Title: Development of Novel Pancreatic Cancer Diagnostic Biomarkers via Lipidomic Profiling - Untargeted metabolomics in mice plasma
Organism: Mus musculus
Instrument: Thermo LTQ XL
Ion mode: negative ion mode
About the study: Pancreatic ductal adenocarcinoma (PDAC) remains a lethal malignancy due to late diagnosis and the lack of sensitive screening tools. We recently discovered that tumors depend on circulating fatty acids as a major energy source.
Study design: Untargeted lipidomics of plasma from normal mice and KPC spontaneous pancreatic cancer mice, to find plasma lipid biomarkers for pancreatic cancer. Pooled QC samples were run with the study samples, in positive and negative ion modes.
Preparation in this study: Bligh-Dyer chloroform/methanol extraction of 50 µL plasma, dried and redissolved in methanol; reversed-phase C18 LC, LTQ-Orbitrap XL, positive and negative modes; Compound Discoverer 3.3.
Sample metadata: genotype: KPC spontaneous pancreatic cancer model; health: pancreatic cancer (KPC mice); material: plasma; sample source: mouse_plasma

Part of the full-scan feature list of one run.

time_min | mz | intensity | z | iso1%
0.91 | 219.0 | 3.0e4 | - | -
1.03 | 164.8 | 2.2e5 | - | -
1.03 | 154.9 | 1.2e5 | - | -
1.05 | 160.8 | 6.6e5 | - | -
1.05 | 162.8 | 6.3e5 | - | -
1.08 | 124.0 | 2.9e5 | - | -
1.09 | 215.0 | 1.7e6 | - | -
1.09 | 217.0 | 5.4e5 | - | -
1.09 | 268.8 | 5.2e5 | - | -
1.09 | 94.9 | 5.0e5 | - | -
1.09 | 266.8 | 3.2e5 | - | -
1.09 | 270.8 | 3.2e5 | - | -
1.09 | 152.9 | 2.9e5 | - | -
1.09 | 150.9 | 2.9e5 | - | -
1.09 | 210.8 | 2.4e5 | - | -
1.09 | 208.8 | 1.9e5 | - | -
1.10 | 92.9 | 2.9e5 | - | -
1.11 | 249.1 | 8.9e5 | - | -
1.11 | 278.8 | 3.2e5 | - | -
1.11 | 276.8 | 2.5e5 | - | -
1.11 | 286.9 | 2.4e5 | - | -
1.11 | 288.9 | 2.4e5 | - | -
1.11 | 218.9 | 2.1e5 | - | -
1.11 | 220.9 | 1.9e5 | - | -
1.15 | 179.1 | 5.1e5 | - | -
1.19 | 103.0 | 8.2e5 | - | -
1.19 | 105.0 | 2.9e5 | - | -
1.19 | 170.9 | 2.1e5 | - | -
1.19 | 101.0 | 2.0e5 | - | -
1.19 | 113.0 | 2.0e5 | - | -
1.20 | 89.0 | 1.8e5 | - | -
1.22 | 114.1 | 9.0e5 | - | -
1.23 | 113.0 | 1.3e6 | - | -
1.24 | 238.9 | 4.7e5 | - | -
1.24 | 181.0 | 2.6e5 | - | -
1.25 | 296.9 | 2.8e5 | - | -
1.25 | 316.9 | 2.0e5 | - | -
1.25 | 240.9 | 1.5e5 | - | -
1.26 | 306.9 | 3.3e5 | - | -
1.27 | 157.0 | 1.0e6 | - | -
1.28 | 277.0 | 3.0e5 | - | -
1.29 | 147.0 | 6.6e5 | - | -
1.29 | 201.0 | 3.2e5 | - | -
1.29 | 228.9 | 2.9e5 | - | -
1.29 | 149.0 | 2.1e5 | - | -
1.29 | 298.9 | 1.9e5 | - | -
1.29 | 230.9 | 1.8e5 | - | -
1.31 | 288.9 | 2.2e5 | - | -
1.31 | 218.9 | 1.8e5 | - | -
1.31 | 220.9 | 1.7e5 | - | -
1.32 | 278.8 | 2.4e5 | - | -
1.33 | 187.0 | 1.6e6 | - | -
1.33 | 115.0 | 5.6e5 | - | -
1.34 | 92.9 | 2.4e5 | - | -
1.35 | 249.1 | 3.2e6 | 1 | 12
1.35 | 114.1 | 2.6e6 | - | -
1.35 | 268.8 | 6.0e5 | - | -
1.35 | 210.8 | 2.3e5 | - | -
1.35 | 208.8 | 1.9e5 | - | -
1.36 | 266.8 | 3.7e5 | - | -
1.36 | 172.0 | 3.5e5 | - | -
1.36 | 307.0 | 2.3e5 | - | -
1.38 | 189.1 | 3.4e5 | - | -
1.38 | 223.1 | 3.4e5 | - | -
1.39 | 270.8 | 3.5e5 | - | -
1.40 | 160.8 | 1.2e6 | - | -
1.40 | 162.8 | 1.2e6 | - | -
1.40 | 164.8 | 3.9e5 | - | -
1.40 | 150.9 | 3.1e5 | - | -
1.40 | 152.9 | 2.9e5 | - | -
1.43 | 283.1 | 3.1e5 | - | -
1.44 | 148.0 | 1.9e5 | - | -
1.47 | 251.1 | 8.6e5 | - | -
1.47 | 217.1 | 6.7e5 | - | -
1.47 | 173.1 | 4.2e5 | - | -
1.47 | 338.1 | 3.5e5 | - | -
1.47 | 116.1 | 3.4e5 | - | -
1.47 | 203.1 | 1.7e5 | - | -
1.57 | 265.1 | 2.5e6 | 1 | 11
1.57 | 231.1 | 1.1e6 | 1 | 14
1.57 | 323.1 | 2.5e5 | - | -
1.58 | 299.1 | 9.3e5 | 1 | 17
1.58 | 130.1 | 9.1e5 | - | -
1.58 | 187.1 | 6.8e5 | - | -
1.58 | 188.0 | 2.7e5 | - | -
1.58 | 117.0 | 1.8e5 | - | -
1.59 | 164.1 | 6.8e5 | - | -
1.59 | 221.1 | 3.1e5 | - | -
1.59 | 222.0 | 1.5e5 | - | -
1.69 | 92.9 | 9.9e4 | - | -
1.70 | 268.8 | 1.2e5 | - | -
1.72 | 410.2 | 1.7e6 | 1 | 23
1.72 | 412.2 | 5.5e5 | - | -
1.77 | 420.2 | 8.1e5 | 1 | 25
1.77 | 374.2 | 6.2e5 | 1 | 20
1.77 | 156.9 | 1.1e5 | - | -
1.77 | 210.8 | 7.9e4 | - | -
1.79 | 154.9 | 1.7e5 | - | -
1.90 | 158.9 | 8.9e4 | - | -
1.91 | 173.0 | 5.0e4 | - | -
